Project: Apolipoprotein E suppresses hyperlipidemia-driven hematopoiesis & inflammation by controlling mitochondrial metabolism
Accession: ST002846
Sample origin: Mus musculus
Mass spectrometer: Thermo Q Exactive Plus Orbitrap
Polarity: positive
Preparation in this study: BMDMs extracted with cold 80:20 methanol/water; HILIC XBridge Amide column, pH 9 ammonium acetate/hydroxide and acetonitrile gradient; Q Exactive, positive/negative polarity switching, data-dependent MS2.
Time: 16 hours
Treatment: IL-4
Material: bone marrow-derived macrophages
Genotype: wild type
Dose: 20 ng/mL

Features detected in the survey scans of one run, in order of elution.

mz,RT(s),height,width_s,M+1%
432.9647,642,5.5e5,135,-
268.9663,642,3.5e5,18,-
66.4450,642,2.6e5,44,-
820.9717,642,2.2e5,15,-
128.0706,642,2.0e5,11,-
84.6679,642,1.9e5,23,-
80.0001,642,1.5e5,13,-
721.0188,643,1.0e6,20,-
702.9732,643,8.9e5,59,-
871.9934,643,8.7e5,26,-
105.0331,643,8.0e5,42,-
271.0564,643,6.5e5,16,-
556.5101,643,6.0e5,41,-
87.7490,643,5.4e5,145,-
866.9776,643,5.3e5,33,-
108.2497,643,4.5e5,143,-
409.1618,643,4.3e5,41,-
544.0346,643,3.2e5,8,-
680.5156,643,2.9e5,15,-
610.0555,643,2.2e5,16,-
351.0237,645,1.8e6,145,-
106.9965,645,1.4e6,148,-
433.0353,645,1.1e6,145,-
620.9706,645,1.1e6,47,-
160.1332,645,9.3e5,11,-
731.9949,645,9.3e5,29,-
585.4848,645,8.9e5,11,44
515.0476,645,8.8e5,142,-
146.0254,645,4.7e5,13,-
269.0513,645,4.5e5,24,-
814.4967,645,2.9e5,29,-
884.5207,646,1.5e6,33,-
803.0205,646,1.2e6,16,-
834.0461,646,6.2e5,15,-
568.4903,646,4.3e5,49,-
803.5197,646,3.7e5,24,-
76.4792,646,1.3e5,10,-
187.0115,648,5.2e5,16,-
351.0302,648,5.2e5,29,-
271.0631,648,5.1e5,23,-
147.0159,648,4.3e5,47,-
679.0711,648,4.2e5,15,-
609.4914,648,3.6e5,28,-
381.0122,648,2.6e5,13,-
168.0768,648,2.5e5,15,-
62.9819,648,2.4e5,10,-
551.3316,648,2.1e5,15,-
149.2512,648,1.9e5,36,-
216.0630,650,1.3e6,15,-
538.9690,650,1.1e6,47,-
670.0420,650,1.1e6,15,-
813.9967,650,6.0e5,42,-
270.9777,650,5.7e5,54,-
185.8108,650,5.0e5,21,-
556.9948,650,4.2e5,59,-
187.0265,650,4.1e5,16,-
715.5275,650,3.7e5,13,-
75.5556,650,2.0e5,38,-
84.6668,650,1.4e5,31,-
80.0006,650,1.4e5,15,-
506.0362,651,1.7e6,13,-
588.0388,651,1.1e6,16,-
784.9760,651,8.1e5,41,-
752.0434,651,7.3e5,15,-
186.9789,651,6.6e5,24,-
188.1866,651,5.9e5,29,-
268.9705,651,5.4e5,24,-
146.0127,651,5.1e5,11,-
104.4960,651,4.8e5,16,-
769.0001,651,3.8e5,13,-
105.4924,651,3.7e5,31,-
797.5315,651,3.6e5,11,-
63.7793,651,3.5e5,26,-
354.0670,651,3.5e5,24,-
347.9743,651,3.5e5,23,-
64.2542,651,3.5e5,54,-
146.0856,651,2.2e5,49,-
567.9893,653,1.6e6,42,-
748.9879,653,1.5e6,31,48
649.9913,653,9.7e5,42,-
772.9953,653,9.4e5,31,-
667.4872,653,8.0e5,29,-
790.4909,653,8.0e5,24,-
516.9869,653,7.1e5,49,-
271.0529,653,6.6e5,10,-
269.0221,653,6.5e5,36,-
185.8162,653,6.3e5,26,-
266.9679,653,6.2e5,10,-
762.5183,653,4.5e5,18,-
228.9834,653,4.5e5,41,-
437.2073,653,2.5e5,7,-
268.9623,653,2.5e5,26,-
75.5564,653,2.5e5,31,-
296.9931,653,2.3e5,11,-
214.9905,653,2.3e5,11,-
763.0198,655,1.6e6,44,21
608.9907,655,9.8e5,39,-
690.9918,655,8.7e5,23,-
268.8334,655,8.6e5,86,-
456.9655,655,7.1e5,29,-
93.6681,655,6.9e5,39,-
515.0388,655,6.4e5,39,-
544.4833,655,6.0e5,55,-
854.9976,655,5.5e5,20,-
268.9527,655,4.8e5,16,-
186.9698,655,4.5e5,29,-
485.9865,655,4.2e5,15,-
93.6667,655,3.8e5,51,-
790.9901,655,3.8e5,26,-
810.0035,655,3.7e5,44,-
773.4964,655,3.1e5,38,-
351.0777,655,2.4e5,13,-
428.8618,655,2.0e5,7,-
123.0028,655,1.7e5,11,-
830.9915,656,1.1e6,26,29
596.9600,656,4.9e5,11,-
573.9925,656,4.0e5,24,-
350.7489,656,3.0e5,18,-
202.1805,656,2.4e5,21,-
432.6607,656,2.1e5,13,-
89.1119,656,1.4e5,11,-
186.8993,658,8.8e5,42,-
173.1284,658,2.5e5,39,-
187.2628,658,2.1e5,15,-
145.9523,658,1.9e5,70,-
133.1052,658,1.8e5,13,-
64.0295,658,1.6e5,18,-
526.9881,659,1.5e6,47,-
597.5118,659,1.1e6,39,-
268.8284,659,6.7e5,33,-
749.9878,659,5.5e5,7,-
474.0061,659,5.4e5,23,-
64.0214,659,4.5e5,11,-
598.9907,659,4.0e5,31,-
105.0544,659,2.2e5,57,-
106.0393,661,1.0e6,145,-
187.0919,661,9.4e5,36,-
269.1642,661,8.6e5,16,-
186.9662,661,6.0e5,64,-
268.9478,661,5.5e5,31,-
104.9800,661,4.9e5,38,-
119.0579,661,2.6e5,42,-
72.0808,661,1.8e5,15,-
178.9458,663,3.4e5,10,-
351.0366,663,3.0e5,11,-
160.0344,663,2.3e5,28,-
733.0340,664,8.6e5,10,-
487.0263,664,8.3e5,8,-
829.0275,664,7.1e5,10,-
665.0216,664,6.4e5,8,-
130.0500,664,6.2e5,11,-
528.5132,664,4.7e5,15,-
663.4975,664,3.8e5,11,-
105.0828,664,3.6e5,121,-
885.4961,664,2.4e5,11,-
229.9803,664,1.9e5,8,-
610.5150,666,1.5e6,13,19
652.0174,666,1.2e6,11,54
233.0511,666,1.1e6,11,-
274.0271,666,1.1e6,13,-
405.0233,666,9.4e5,10,-
747.0252,666,9.1e5,7,-
569.0295,666,9.0e5,11,-
775.0221,666,8.8e5,13,59
651.0315,666,8.8e5,8,-
383.0410,666,8.5e5,8,-
255.0332,666,8.2e5,11,-
721.4913,666,7.6e5,13,-
815.0368,666,6.3e5,10,-
611.0164,666,5.4e5,11,54
897.5249,666,4.8e5,7,-
361.0593,666,4.4e5,10,-
639.4899,666,4.2e5,11,-
433.0435,666,3.8e5,18,-
803.9983,666,3.7e5,8,-
351.2497,666,3.6e5,26,-
622.4951,666,3.4e5,11,-
721.9951,666,3.2e5,15,-
540.4927,666,3.0e5,13,-
788.5245,666,2.9e5,10,-
729.9827,666,2.8e5,10,-
870.5299,666,2.7e5,13,-
60.2234,666,2.2e5,8,-
69.3347,666,1.6e5,7,-
815.5225,668,1.8e6,15,49
856.5231,668,1.6e6,15,64
105.0459,668,9.8e5,44,-
569.5138,668,9.8e5,11,-
146.0249,668,5.9e5,18,-
598.4883,668,4.3e5,15,-
732.4949,668,3.1e5,42,-
762.4921,669,7.4e5,13,-
680.4900,669,5.7e5,16,-
269.1670,669,5.5e5,13,-
544.9840,669,2.6e5,8,-
703.9768,669,2.5e5,8,-
700.0051,669,1.9e5,16,-
266.9603,671,5.0e5,24,-
64.0215,671,3.5e5,23,-
104.4940,671,3.4e5,11,-
